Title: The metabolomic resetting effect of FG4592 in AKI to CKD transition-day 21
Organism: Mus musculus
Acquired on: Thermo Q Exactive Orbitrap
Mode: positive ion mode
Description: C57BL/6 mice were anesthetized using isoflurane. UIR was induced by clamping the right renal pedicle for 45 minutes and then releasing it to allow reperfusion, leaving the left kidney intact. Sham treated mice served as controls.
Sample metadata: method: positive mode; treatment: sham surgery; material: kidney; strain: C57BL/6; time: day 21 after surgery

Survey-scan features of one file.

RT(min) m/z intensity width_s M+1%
1.68 263.1 1.3e6 8 -
1.68 325.1 9.2e5 4 -
1.68 171.1 7.9e5 7 -
1.68 287.1 5.5e5 7 -
1.68 427.2 3.7e5 8 -
1.68 191.1 3.3e5 8 -
1.68 317.1 2.7e5 25 -
1.70 88.0 3.5e6 4 -
1.70 135.0 2.2e6 5 -
1.70 431.0 1.9e6 6 -
1.70 120.1 1.9e6 5 -
1.70 275.2 1.6e6 9 -
1.70 112.1 1.2e6 5 -
1.70 301.2 1.1e6 8 -
1.70 182.1 1.0e6 5 -
1.70 305.1 7.2e5 4 -
1.70 325.1 4.0e5 7 -
1.70 286.1 2.8e5 6 -
1.70 122.1 2.4e5 21 -
1.73 261.2 3.9e6 6 14
1.73 189.1 3.3e6 4 -
1.73 127.0 3.1e6 14 -
1.73 457.2 2.0e6 6 -
1.73 90.1 1.5e6 137 -
1.73 135.0 1.4e6 6 -
1.73 199.2 1.4e6 7 -
1.73 252.1 1.3e6 6 10
1.73 274.1 8.8e5 6 -
1.73 298.2 8.5e5 7 -
1.73 219.1 6.7e5 11 -
1.73 268.1 6.6e5 6 -
1.73 107.1 5.2e5 11 -
1.73 88.1 4.7e5 8 -
1.73 225.1 3.8e5 7 -
1.73 211.1 2.5e5 10 -
1.75 137.0 2.5e6 11 -
1.75 128.1 2.5e6 7 -
1.75 116.1 2.4e6 10 11
1.75 292.1 1.9e6 7 -
1.75 269.1 1.2e6 4 -
